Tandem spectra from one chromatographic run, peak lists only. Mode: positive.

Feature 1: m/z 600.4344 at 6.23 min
(597.4500,0.293)
(365.1389,0.383)
(243.1786,0.383)
(231.1917,0.422)
(214.1532,0.527)
(185.1320,0.680)
(173.1530,1.000)
(117.0849,0.395)
(115.1069,0.725)
(81.0263,0.976)

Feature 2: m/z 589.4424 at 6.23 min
(586.0457,0.318)
(327.3361,0.211)
(233.1755,0.313)
(175.1304,0.813)
(173.1503,0.334)
(117.0884,1.000)
(115.1082,0.668)
(115.0716,0.254)
(108.0811,0.233)
(101.0933,0.208)

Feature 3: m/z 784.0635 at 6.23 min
(784.0587,1.000)
(782.5492,0.506)
(781.5779,0.418)
(737.5078,0.401)
(447.2968,0.456)
(366.1432,0.401)
(365.1376,0.928)
(186.1200,0.577)
(175.1323,0.418)
(117.0854,0.723)

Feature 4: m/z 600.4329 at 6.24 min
(597.4784,0.175)
(243.1738,0.331)
(231.1931,0.297)
(214.1554,0.678)
(185.1336,0.571)
(175.1298,0.328)
(173.1517,1.000)
(117.0869,0.355)
(115.1086,0.722)
(81.0259,0.430)

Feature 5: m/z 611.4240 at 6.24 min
(611.4239,1.000)
(609.4493,0.011)
(608.9518,0.015)
(424.3651,0.019)
(423.3615,0.044)
(411.3572,0.016)
(272.1893,0.010)
(214.1510,0.011)
(185.1310,0.012)
(173.1506,0.017)

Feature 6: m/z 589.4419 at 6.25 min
(586.4300,0.101)
(558.0163,0.119)
(292.2167,0.111)
(291.2124,0.097)
(233.1749,0.424)
(175.1304,0.536)
(173.1519,0.603)
(117.0873,1.000)
(115.1079,0.754)
(101.0913,0.156)

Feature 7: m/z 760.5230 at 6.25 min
(291.2161,0.337)
(233.1738,1.000)
(204.1534,0.558)
(175.1292,0.703)
(166.1262,0.475)
(137.1047,0.371)
(117.0879,0.662)
(115.0717,0.320)
(108.0822,0.749)
(87.0387,0.470)

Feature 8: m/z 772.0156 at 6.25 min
(772.0165,1.000)
(621.4200,0.330)
(505.3377,0.360)
(447.2940,0.426)
(273.1860,0.438)
(215.1438,0.428)
(186.1226,0.524)
(175.1321,0.344)
(157.1033,0.334)
(117.0871,0.428)

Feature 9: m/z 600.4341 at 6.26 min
(429.2843,0.182)
(272.1955,0.223)
(243.1759,0.351)
(231.1942,0.462)
(214.1539,0.880)
(185.1340,0.726)
(173.1524,1.000)
(117.0870,0.414)
(115.1082,0.662)
(81.0256,0.515)

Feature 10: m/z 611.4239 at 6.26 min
(611.4242,1.000)
(609.4446,0.009)
(608.9481,0.012)
(425.3789,0.013)
(423.3652,0.007)
(272.1956,0.013)
(231.1932,0.007)
(214.1526,0.012)
(115.1079,0.010)
(81.0252,0.007)

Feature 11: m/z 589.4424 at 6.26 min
(586.0455,0.112)
(233.1727,0.415)
(176.1390,0.110)
(175.1290,0.699)
(173.1522,0.596)
(118.0897,0.142)
(117.0877,1.000)
(116.1094,0.080)
(115.1082,0.744)
(115.0679,0.098)

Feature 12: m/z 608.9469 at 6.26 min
(608.9500,0.812)
(605.4781,0.409)
(605.4429,0.390)
(272.2017,0.509)
(243.1780,0.579)
(231.1924,0.447)
(214.1559,0.937)
(173.1499,1.000)
(115.1077,0.572)
(81.0255,0.440)

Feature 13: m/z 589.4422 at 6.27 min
(234.1769,0.070)
(233.1743,0.360)
(175.1308,0.571)
(173.1511,0.401)
(117.0874,1.000)
(116.1109,0.071)
(115.1081,0.613)
(108.0809,0.063)
(101.0918,0.062)
(99.0771,0.062)

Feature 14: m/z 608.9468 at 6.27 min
(608.9540,0.721)
(606.4728,0.381)
(606.3956,0.449)
(243.1740,0.912)
(231.1906,0.442)
(214.1543,1.000)
(185.1283,0.354)
(173.1506,0.687)
(117.0886,0.354)
(115.1069,0.925)

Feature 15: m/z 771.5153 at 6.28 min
(771.5128,1.000)
(769.6688,0.126)
(679.4639,0.142)
(447.2985,0.130)
(302.2065,0.156)
(273.1861,0.121)
(186.1236,0.179)
(175.1296,0.178)
(117.0866,0.352)
(115.0713,0.120)

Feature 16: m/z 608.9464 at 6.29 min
(608.9453,1.000)
(607.4362,0.418)
(606.4799,0.322)
(423.3594,0.310)
(243.1761,0.393)
(231.1992,0.314)
(214.1539,0.460)
(185.1306,0.360)
(173.1470,0.481)
(115.1074,0.423)

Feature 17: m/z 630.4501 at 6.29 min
(630.4453,0.097)
(628.4826,0.377)
(627.4804,1.000)
(330.2412,0.107)
(301.2215,0.179)
(289.2405,0.179)
(214.1536,0.260)
(173.1492,0.459)
(115.1074,0.242)
(81.0230,0.117)

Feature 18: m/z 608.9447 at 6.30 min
(608.9379,0.598)
(606.4626,0.309)
(606.4295,0.285)
(605.4400,0.324)
(243.1746,0.410)
(214.1539,0.656)
(185.1335,0.352)
(175.1292,0.207)
(173.1490,1.000)
(81.0260,0.410)

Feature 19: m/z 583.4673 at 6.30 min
(581.4742,0.232)
(558.0178,0.424)
(427.3513,0.258)
(425.3869,0.227)
(413.3816,0.217)
(396.3643,0.338)
(395.3671,1.000)
(267.1546,0.252)
(233.1328,0.207)
(84.0853,0.182)

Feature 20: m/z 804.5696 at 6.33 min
(447.2925,0.493)
(331.2286,0.512)
(273.1901,0.647)
(244.1667,0.951)
(215.1447,0.999)
(186.1224,1.000)
(175.1324,0.686)
(157.1196,0.484)
(117.0882,0.728)
(115.0723,0.677)

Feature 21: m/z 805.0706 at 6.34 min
(621.4187,0.527)
(505.3379,0.631)
(447.2954,0.547)
(273.1856,0.532)
(244.1641,0.936)
(233.1744,0.554)
(215.1455,1.000)
(186.1229,0.893)
(157.1033,0.562)
(117.0860,0.689)

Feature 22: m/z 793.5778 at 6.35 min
(291.2157,0.607)
(262.1949,0.550)
(233.1751,1.000)
(204.1528,0.490)
(175.1312,0.939)
(166.1261,0.401)
(157.1207,0.367)
(137.1050,0.339)
(117.0872,0.711)
(108.0815,0.510)

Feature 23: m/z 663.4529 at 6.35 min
(663.4588,1.000)
(661.4642,0.169)
(608.3962,0.293)
(607.3914,0.681)
(552.3362,0.213)
(551.3307,0.544)
(496.2692,0.218)
(495.2625,0.360)
(439.2050,0.245)
(117.0865,0.376)

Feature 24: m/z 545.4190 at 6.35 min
(545.4138,1.000)
(543.3964,0.169)
(493.9990,0.139)
(417.2395,0.115)
(337.0986,0.322)
(262.1521,0.244)
(261.1454,0.471)
(193.7694,0.115)
(157.1203,0.136)
(79.0563,0.132)

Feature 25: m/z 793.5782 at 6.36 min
(291.2163,0.642)
(262.1948,0.428)
(233.1737,0.957)
(204.1531,0.408)
(175.1313,1.000)
(166.1264,0.321)
(137.1036,0.400)
(117.0868,0.702)
(115.0711,0.463)
(108.0824,0.458)

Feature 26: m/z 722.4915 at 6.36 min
(685.4370,0.205)
(664.4557,0.427)
(663.4532,1.000)
(608.3902,0.198)
(607.3953,0.589)
(551.3287,0.271)
(495.2703,0.161)
(175.1326,0.181)
(117.0879,0.361)
(108.0827,0.188)

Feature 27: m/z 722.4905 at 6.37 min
(685.4340,0.156)
(664.4558,0.431)
(663.4540,1.000)
(608.3924,0.140)
(607.3936,0.425)
(552.3359,0.147)
(551.3308,0.270)
(495.2654,0.289)
(439.2040,0.135)
(117.0869,0.137)

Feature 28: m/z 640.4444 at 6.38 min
(640.4440,1.000)
(638.4696,0.024)
(637.9821,0.060)
(637.5054,0.069)
(637.4498,0.028)
(588.0934,0.025)
(337.1080,0.035)
(325.1948,0.048)
(284.2681,0.023)
(137.1063,0.038)

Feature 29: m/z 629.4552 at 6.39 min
(411.3636,0.591)
(272.1974,0.457)
(243.1760,0.437)
(231.1918,0.331)
(214.1542,1.000)
(185.1338,0.904)
(175.1338,0.326)
(173.1527,0.858)
(115.1070,0.917)
(81.0270,0.508)

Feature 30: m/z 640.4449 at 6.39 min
(640.4440,1.000)
(637.9659,0.040)
(637.4998,0.020)
(637.4338,0.020)
(411.3748,0.013)
(337.1020,0.024)
(325.2003,0.032)
(214.1519,0.017)
(185.1286,0.026)
(115.1076,0.031)

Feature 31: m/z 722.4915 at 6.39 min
(685.4346,0.210)
(665.4571,0.104)
(664.4567,0.492)
(663.4537,1.000)
(608.3952,0.180)
(607.3929,0.373)
(552.3352,0.112)
(551.3276,0.293)
(495.2659,0.221)
(439.2053,0.151)

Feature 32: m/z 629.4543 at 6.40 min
(272.1966,0.320)
(243.1742,0.310)
(231.1955,0.274)
(214.1551,1.000)
(185.1320,0.634)
(175.1308,0.260)
(173.1515,0.894)
(117.0862,0.534)
(115.1083,0.523)
(81.0258,0.417)

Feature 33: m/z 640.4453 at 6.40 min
(640.4457,1.000)
(638.4745,0.031)
(637.9663,0.023)
(637.5392,0.017)
(411.3633,0.025)
(337.1043,0.023)
(325.1981,0.015)
(214.1552,0.020)
(173.1498,0.037)
(115.1077,0.031)

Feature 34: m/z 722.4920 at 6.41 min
(685.4336,0.180)
(665.4622,0.133)
(664.4578,0.489)
(663.4548,1.000)
(608.3938,0.148)
(607.3917,0.436)
(552.3329,0.102)
(551.3290,0.308)
(495.2669,0.202)
(175.1319,0.060)

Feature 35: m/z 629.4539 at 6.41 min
(272.1975,0.219)
(243.1778,0.374)
(231.1947,0.382)
(214.1545,1.000)
(185.1328,0.518)
(175.1313,0.233)
(173.1520,0.882)
(117.0873,0.413)
(115.1080,0.719)
(81.0259,0.366)

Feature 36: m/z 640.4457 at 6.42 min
(640.4449,1.000)
(638.4754,0.039)
(637.9657,0.027)
(337.1009,0.010)
(272.1975,0.012)
(243.1714,0.011)
(233.1743,0.010)
(231.2037,0.009)
(214.1541,0.019)
(173.1513,0.023)

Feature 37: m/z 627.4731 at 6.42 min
(624.0355,0.589)
(311.2185,0.176)
(243.1773,0.238)
(231.1922,0.389)
(214.1546,0.884)
(185.1325,0.486)
(173.1519,1.000)
(117.0866,0.329)
(115.1083,0.630)
(81.0262,0.503)

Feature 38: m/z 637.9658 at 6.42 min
(637.9715,0.515)
(635.4633,0.738)
(617.4497,0.559)
(429.2816,0.292)
(411.3622,0.410)
(272.1962,0.638)
(243.1742,0.935)
(214.1541,0.825)
(173.1515,1.000)
(115.1085,0.773)

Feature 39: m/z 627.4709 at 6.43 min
(624.0345,0.473)
(301.2175,0.195)
(243.1769,0.362)
(214.1545,0.815)
(185.1326,0.496)
(175.1332,0.306)
(173.1532,1.000)
(117.0879,0.380)
(115.1078,0.628)
(81.0265,0.775)

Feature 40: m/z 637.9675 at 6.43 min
(637.9754,0.787)
(636.4631,0.602)
(635.4609,1.000)
(337.1105,0.621)
(330.2359,0.375)
(301.7176,0.455)
(214.1553,0.725)
(173.1501,0.645)
(167.1356,0.322)
(115.1077,0.446)

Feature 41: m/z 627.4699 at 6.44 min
(624.0303,0.277)
(243.1758,0.437)
(231.1960,0.253)
(214.1549,0.786)
(185.1328,0.637)
(175.1314,0.178)
(173.1523,1.000)
(117.0863,0.256)
(115.1079,0.661)
(81.0258,0.410)

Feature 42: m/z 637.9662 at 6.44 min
(637.9642,0.782)
(337.1028,0.329)
(325.2159,0.238)
(301.2223,0.266)
(243.1797,0.528)
(214.1476,0.377)
(211.1024,0.270)
(173.1511,1.000)
(115.1099,0.492)
(81.0274,0.262)

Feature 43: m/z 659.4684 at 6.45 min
(608.3929,0.311)
(607.3904,0.830)
(552.3303,0.219)
(551.3262,1.000)
(496.2681,0.179)
(495.2644,0.885)
(439.2006,0.352)
(383.1414,0.208)
(173.1513,0.359)
(115.1085,0.228)

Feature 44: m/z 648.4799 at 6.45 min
(646.9194,0.072)
(645.4661,0.058)
(338.1121,0.104)
(337.1034,1.000)
(291.2185,0.033)
(175.1289,0.075)
(173.1518,0.137)
(137.1048,0.032)
(117.0869,0.075)
(115.1083,0.146)

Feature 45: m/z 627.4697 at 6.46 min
(624.0344,0.559)
(272.1958,0.330)
(243.1755,0.400)
(231.1949,0.248)
(214.1545,1.000)
(185.1326,0.808)
(173.1520,0.882)
(117.0872,0.361)
(115.1079,0.657)
(81.0260,0.351)

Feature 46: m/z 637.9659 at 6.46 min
(637.9602,0.846)
(634.4809,0.271)
(337.1069,0.267)
(325.1957,0.371)
(272.1978,0.254)
(243.1732,0.371)
(214.1555,0.667)
(173.1529,1.000)
(115.1077,0.667)
(89.0558,0.250)

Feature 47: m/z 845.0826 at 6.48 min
(845.0804,1.000)
(843.5748,0.436)
(843.1033,0.065)
(842.6090,0.084)
(842.0872,0.105)
(841.6301,0.097)
(841.5621,0.084)
(505.3377,0.058)
(448.2875,0.052)
(81.0255,0.070)

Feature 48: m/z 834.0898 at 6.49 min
(831.6218,1.000)
(830.0546,0.618)
(679.4622,0.947)
(273.1849,0.978)
(244.1655,0.843)
(215.1447,0.671)
(186.1230,0.796)
(175.1316,0.916)
(117.0861,0.962)
(99.0771,0.947)

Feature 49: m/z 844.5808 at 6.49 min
(844.5799,1.000)
(842.5975,0.053)
(842.5557,0.054)
(842.1000,0.097)
(841.5533,0.026)
(365.1653,0.025)
(215.1527,0.031)
(179.0765,0.026)
(117.0864,0.025)
(99.0777,0.032)

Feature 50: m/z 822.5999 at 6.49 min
(349.2590,0.281)
(291.2166,0.383)
(233.1738,0.943)
(204.1540,0.363)
(195.1513,0.319)
(175.1314,1.000)
(166.1272,0.343)
(157.1196,0.373)
(137.1055,0.361)
(117.0881,0.854)

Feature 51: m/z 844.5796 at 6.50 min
(844.5804,1.000)
(842.6034,0.044)
(842.1016,0.055)
(841.5380,0.016)
(679.4457,0.017)
(302.2093,0.014)
(233.1798,0.020)
(215.1416,0.020)
(186.1215,0.016)
(157.1218,0.017)

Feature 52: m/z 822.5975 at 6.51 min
(291.2166,0.328)
(262.1949,0.449)
(233.1753,0.750)
(175.1315,1.000)
(157.1190,0.365)
(137.1040,0.641)
(117.0876,0.694)
(115.0721,0.355)
(108.0808,0.463)
(101.0910,0.408)

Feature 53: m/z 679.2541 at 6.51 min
(677.5250,0.033)
(677.4883,0.041)
(380.2409,0.030)
(367.1409,0.029)
(366.1396,0.247)
(365.1359,1.000)
(338.1118,0.116)
(337.1037,0.555)
(266.2452,0.032)
(117.0875,0.040)

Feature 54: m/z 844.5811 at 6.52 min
(844.5794,1.000)
(842.6033,0.068)
(842.1055,0.048)
(738.5005,0.012)
(679.4547,0.015)
(505.3343,0.013)
(447.2971,0.018)
(244.1707,0.012)
(186.1250,0.020)
(175.1310,0.012)

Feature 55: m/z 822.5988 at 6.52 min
(291.2143,0.323)
(262.1966,0.376)
(233.1761,0.781)
(204.1548,0.285)
(175.1304,1.000)
(157.1196,0.511)
(137.1041,0.515)
(117.0867,0.835)
(108.0817,0.429)
(99.0762,0.282)

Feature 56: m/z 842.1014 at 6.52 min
(842.0911,1.000)
(839.6140,0.593)
(679.4559,0.489)
(621.4020,0.396)
(564.3794,0.450)
(563.3756,0.973)
(505.3380,0.544)
(447.2932,0.428)
(215.1394,0.406)
(186.1248,0.417)

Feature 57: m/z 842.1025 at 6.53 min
(842.1024,1.000)
(737.4949,0.307)
(679.4726,0.237)
(563.3727,0.314)
(505.3342,0.382)
(447.3006,0.278)
(389.2653,0.225)
(175.1344,0.403)
(117.0883,0.297)
(99.0762,0.280)

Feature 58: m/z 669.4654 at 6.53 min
(669.4630,1.000)
(667.7836,0.052)
(667.5468,0.260)
(667.4849,0.068)
(666.5402,0.143)
(365.1326,0.062)
(325.1989,0.067)
(243.1693,0.061)
(186.1161,0.090)
(137.1027,0.050)

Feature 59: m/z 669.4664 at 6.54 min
(669.4666,1.000)
(667.5436,0.083)
(667.4882,0.075)
(666.9806,0.033)
(666.5360,0.086)
(365.1355,0.088)
(330.2368,0.028)
(175.1315,0.033)
(157.1212,0.032)
(115.1084,0.028)

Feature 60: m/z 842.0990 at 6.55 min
(842.1015,1.000)
(795.5590,0.377)
(737.4994,0.521)
(679.4629,0.449)
(447.2984,0.491)
(244.1660,0.403)
(233.1750,0.411)
(186.1243,0.432)
(175.1319,0.432)
(117.0860,0.500)

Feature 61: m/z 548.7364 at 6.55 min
(337.1038,0.261)
(233.1781,0.428)
(231.1562,0.212)
(175.1305,0.678)
(157.1257,0.250)
(137.0962,0.212)
(117.0873,0.947)
(108.0821,1.000)
(99.0771,0.402)
(87.0397,0.447)

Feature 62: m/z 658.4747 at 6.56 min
(272.2020,0.260)
(243.1775,0.419)
(233.1733,0.322)
(214.1551,0.864)
(185.1322,0.792)
(175.1279,0.209)
(173.1519,1.000)
(117.0874,0.562)
(115.1074,0.696)
(81.0269,0.453)

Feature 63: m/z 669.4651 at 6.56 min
(669.4662,1.000)
(667.5472,0.039)
(667.4797,0.026)
(666.9923,0.032)
(666.5363,0.034)
(365.1309,0.035)
(272.6989,0.018)
(214.1542,0.037)
(173.1521,0.021)
(115.1088,0.013)

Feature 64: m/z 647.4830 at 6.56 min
(338.1054,0.084)
(337.1032,1.000)
(291.2172,0.047)
(233.1745,0.203)
(175.1309,0.272)
(174.1583,0.060)
(173.1532,0.159)
(117.0865,0.349)
(115.1090,0.242)
(101.0905,0.052)

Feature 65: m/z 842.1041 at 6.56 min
(842.1083,1.000)
(679.4581,0.258)
(621.4216,0.316)
(563.3730,0.308)
(505.3349,0.292)
(447.2968,0.326)
(389.2646,0.266)
(273.1832,0.281)
(215.1392,0.271)
(186.1209,0.400)

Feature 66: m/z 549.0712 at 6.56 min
(547.4429,0.216)
(337.1071,0.301)
(233.1785,0.435)
(175.1322,0.781)
(137.1058,0.357)
(117.0871,0.740)
(115.0713,0.282)
(108.0824,1.000)
(101.0917,0.186)
(87.0401,0.427)

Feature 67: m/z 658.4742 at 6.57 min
(243.1764,0.509)
(233.1722,0.155)
(231.1929,0.337)
(214.1534,0.940)
(185.1323,0.721)
(175.1315,0.182)
(173.1523,1.000)
(117.0870,0.300)
(115.1077,0.723)
(81.0261,0.292)

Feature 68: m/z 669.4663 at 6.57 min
(669.4650,1.000)
(667.5544,0.018)
(667.4901,0.043)
(666.9926,0.030)
(666.5289,0.020)
(365.1488,0.013)
(325.2038,0.025)
(243.1777,0.013)
(214.1533,0.014)
(175.1309,0.014)

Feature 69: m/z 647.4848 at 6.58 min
(349.2509,0.091)
(338.1102,0.155)
(337.1053,1.000)
(291.2179,0.079)
(233.1714,0.091)
(176.1334,0.080)
(175.1311,0.486)
(173.1529,0.236)
(117.0876,0.466)
(115.1079,0.380)

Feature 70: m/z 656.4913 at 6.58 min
(371.2407,0.244)
(272.1999,0.253)
(243.1753,0.356)
(231.1932,0.283)
(214.1540,0.465)
(185.1366,0.442)
(173.1530,1.000)
(117.0879,0.389)
(115.1080,0.818)
(81.0261,0.480)

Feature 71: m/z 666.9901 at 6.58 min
(666.9911,0.923)
(664.4524,0.569)
(663.5208,0.823)
(663.4587,1.000)
(608.3950,0.564)
(607.3831,0.766)
(551.3275,0.598)
(365.1335,0.622)
(214.1593,0.641)
(115.1067,0.627)

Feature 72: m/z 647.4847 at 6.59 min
(338.1087,0.153)
(337.1055,0.865)
(291.2151,0.129)
(233.1724,0.335)
(176.1340,0.115)
(175.1311,0.566)
(173.1516,0.524)
(117.0874,1.000)
(115.1077,0.458)
(101.0919,0.107)

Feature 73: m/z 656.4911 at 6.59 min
(429.2823,0.256)
(243.1762,0.523)
(233.1749,0.333)
(231.1956,0.536)
(214.1547,0.859)
(185.1319,0.713)
(173.1533,1.000)
(117.0886,0.355)
(115.1086,0.634)
(81.0253,0.258)

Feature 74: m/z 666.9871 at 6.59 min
(666.9891,1.000)
(664.4681,0.482)
(663.4538,0.902)
(608.3885,0.500)
(495.2727,0.455)
(439.2021,0.411)
(243.1777,0.804)
(185.1324,0.469)
(173.1519,0.973)
(115.1069,0.656)

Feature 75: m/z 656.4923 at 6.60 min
(272.1984,0.295)
(243.1764,0.499)
(233.1727,0.240)
(231.1945,0.318)
(214.1532,0.972)
(185.1335,0.840)
(173.1517,0.908)
(117.0877,0.542)
(115.1083,1.000)
(81.0255,0.682)

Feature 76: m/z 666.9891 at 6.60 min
(666.9835,1.000)
(664.4555,0.696)
(663.5038,0.386)
(663.4552,0.429)
(607.3928,0.330)
(495.2675,0.389)
(243.1749,0.320)
(214.1521,0.802)
(173.1546,0.439)
(115.1081,0.792)

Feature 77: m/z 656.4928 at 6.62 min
(272.1971,0.274)
(243.1756,0.624)
(233.1737,0.182)
(231.1940,0.267)
(214.1537,0.844)
(185.1330,0.653)
(173.1510,1.000)
(117.0867,0.256)
(115.1080,0.596)
(81.0260,0.350)

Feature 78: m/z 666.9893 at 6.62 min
(666.9877,1.000)
(665.4769,0.398)
(664.4564,0.466)
(663.4675,0.466)
(551.3363,0.439)
(365.1355,0.323)
(243.1753,0.405)
(214.1563,0.371)
(173.1508,0.544)
(115.1072,0.677)

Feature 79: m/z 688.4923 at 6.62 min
(686.4427,0.282)
(685.5193,0.308)
(685.4341,0.528)
(272.1946,0.256)
(243.1750,0.239)
(233.1730,0.226)
(214.1539,0.351)
(185.1341,0.492)
(173.1524,1.000)
(115.1088,0.711)

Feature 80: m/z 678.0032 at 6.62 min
(675.5065,0.032)
(366.1397,0.207)
(365.1359,1.000)
(338.1036,0.039)
(337.1064,0.319)
(227.2029,0.046)
(175.1302,0.049)
(173.1513,0.078)
(117.0885,0.072)
(115.1096,0.047)

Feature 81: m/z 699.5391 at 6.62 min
(699.5389,1.000)
(697.5710,0.063)
(696.8029,0.118)
(696.5421,0.109)
(445.2796,0.068)
(437.2825,0.078)
(338.1054,0.056)
(202.0995,0.070)
(196.9579,0.056)
(175.1262,0.114)

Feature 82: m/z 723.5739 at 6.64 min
(723.5739,1.000)
(685.4386,0.097)
(664.4457,0.112)
(663.4542,0.310)
(607.3918,0.146)
(551.3233,0.121)
(495.2616,0.180)
(227.2023,0.098)
(117.0880,0.147)
(108.0783,0.114)

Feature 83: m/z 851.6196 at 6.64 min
(320.2377,0.548)
(262.1963,0.608)
(233.1734,1.000)
(204.1509,0.525)
(175.1314,0.734)
(157.1213,0.359)
(137.1022,0.342)
(117.0866,0.508)
(101.0940,0.452)
(99.0757,0.442)

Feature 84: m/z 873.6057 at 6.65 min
(873.6047,1.000)
(871.6218,0.065)
(870.6727,0.038)
(870.6138,0.083)
(869.6671,0.041)
(869.6033,0.037)
(621.4202,0.041)
(365.1360,0.046)
(175.1286,0.050)
(115.0712,0.042)

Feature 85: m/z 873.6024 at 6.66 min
(873.6008,1.000)
(871.6183,0.044)
(871.1169,0.061)
(870.6222,0.035)
(869.6620,0.027)
(679.4404,0.023)
(186.1212,0.025)
(175.1314,0.026)
(117.0869,0.023)
(87.0379,0.023)

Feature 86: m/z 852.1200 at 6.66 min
(262.1925,0.425)
(233.1725,1.000)
(204.1495,0.578)
(175.1291,0.918)
(157.1203,0.493)
(137.1040,0.558)
(117.0878,0.599)
(115.0694,0.514)
(108.0818,0.646)
(99.0738,0.418)

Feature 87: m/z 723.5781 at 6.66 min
(723.5759,1.000)
(721.5590,0.278)
(721.4993,0.082)
(685.4340,0.122)
(664.4515,0.170)
(663.4567,0.411)
(607.3820,0.232)
(551.3284,0.109)
(495.2592,0.094)
(117.0865,0.108)

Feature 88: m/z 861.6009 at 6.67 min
(859.5754,0.530)
(859.0795,1.000)
(858.5762,0.871)
(679.4590,0.441)
(273.1852,0.962)
(244.1649,0.718)
(215.1451,0.457)
(186.1202,0.602)
(175.1312,0.462)
(117.0865,0.503)

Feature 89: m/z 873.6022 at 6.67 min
(873.6021,1.000)
(872.0922,0.041)
(871.6267,0.091)
(871.1232,0.101)
(870.6201,0.025)
(870.1226,0.030)
(679.4670,0.018)
(621.4211,0.030)
(360.2483,0.018)
(175.1307,0.035)

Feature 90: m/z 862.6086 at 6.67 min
(859.5707,0.687)
(859.0845,1.000)
(858.5761,0.817)
(302.2057,0.819)
(273.1861,0.461)
(244.1650,0.742)
(186.1241,0.534)
(157.1177,0.408)
(117.0893,0.589)
(99.0757,0.521)

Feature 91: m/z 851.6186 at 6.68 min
(291.2171,0.879)
(262.1963,0.479)
(233.1758,0.881)
(204.1528,0.750)
(175.1302,1.000)
(166.1260,0.651)
(157.1179,0.441)
(117.0884,0.763)
(115.0716,0.501)
(108.0818,0.396)

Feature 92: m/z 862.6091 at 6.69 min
(859.5800,0.714)
(859.0765,1.000)
(858.5797,0.500)
(302.2090,0.501)
(273.1871,0.513)
(244.1651,0.868)
(215.1442,0.560)
(186.1239,0.756)
(175.1311,0.623)
(117.0868,0.587)

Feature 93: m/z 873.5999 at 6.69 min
(873.6007,1.000)
(872.0760,0.014)
(871.6219,0.053)
(871.1245,0.063)
(870.1150,0.022)
(737.5057,0.022)
(563.3694,0.017)
(447.2924,0.016)
(186.1214,0.020)
(175.1348,0.016)

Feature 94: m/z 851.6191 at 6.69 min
(291.2162,0.746)
(262.1928,0.300)
(233.1736,0.965)
(204.1530,0.489)
(175.1315,1.000)
(157.1208,0.334)
(137.1029,0.322)
(117.0870,0.673)
(108.0821,0.263)
(99.0761,0.301)

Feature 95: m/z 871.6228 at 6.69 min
(868.6440,0.711)
(862.6199,0.586)
(853.5789,0.621)
(621.4204,1.000)
(505.3351,0.558)
(447.3004,0.621)
(302.2083,0.586)
(244.1696,0.775)
(233.1809,0.549)
(214.1323,0.576)

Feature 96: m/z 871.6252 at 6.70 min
(871.6155,1.000)
(869.6703,0.282)
(737.5086,0.449)
(679.4724,0.262)
(621.4216,0.425)
(619.4012,0.282)
(389.2585,0.292)
(273.1879,0.347)
(215.1398,0.326)
(175.1342,0.282)

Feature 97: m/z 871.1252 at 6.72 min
(871.1248,1.000)
(680.4682,0.193)
(679.4798,0.166)
(621.4214,0.212)
(331.2224,0.162)
(186.1274,0.260)
(175.1319,0.235)
(117.0879,0.200)
(99.0776,0.174)
(87.0377,0.151)

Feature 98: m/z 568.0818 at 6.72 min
(565.5656,0.327)
(411.3651,0.667)
(233.1743,0.512)
(175.1279,0.452)
(166.1269,0.719)
(137.1048,0.361)
(117.0874,1.000)
(115.0710,0.309)
(108.0817,0.501)
(87.0389,0.330)

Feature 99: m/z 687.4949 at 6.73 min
(685.4362,0.451)
(272.1972,0.302)
(233.1749,0.480)
(214.1552,0.405)
(185.1312,0.212)
(175.1320,0.463)
(173.1509,1.000)
(117.0861,0.363)
(115.1075,0.543)
(81.0255,0.237)

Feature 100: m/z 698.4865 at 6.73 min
(698.4860,1.000)
(696.5085,0.056)
(696.0103,0.064)
(695.5413,0.030)
(409.2740,0.027)
(267.1738,0.027)
(243.1765,0.038)
(173.1517,0.054)
(117.0856,0.044)
(81.0265,0.044)

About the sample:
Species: Homo sapiens
Acquired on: maXis
Clinical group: healthy
Material: skin
Data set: DrugMetabolism
Repository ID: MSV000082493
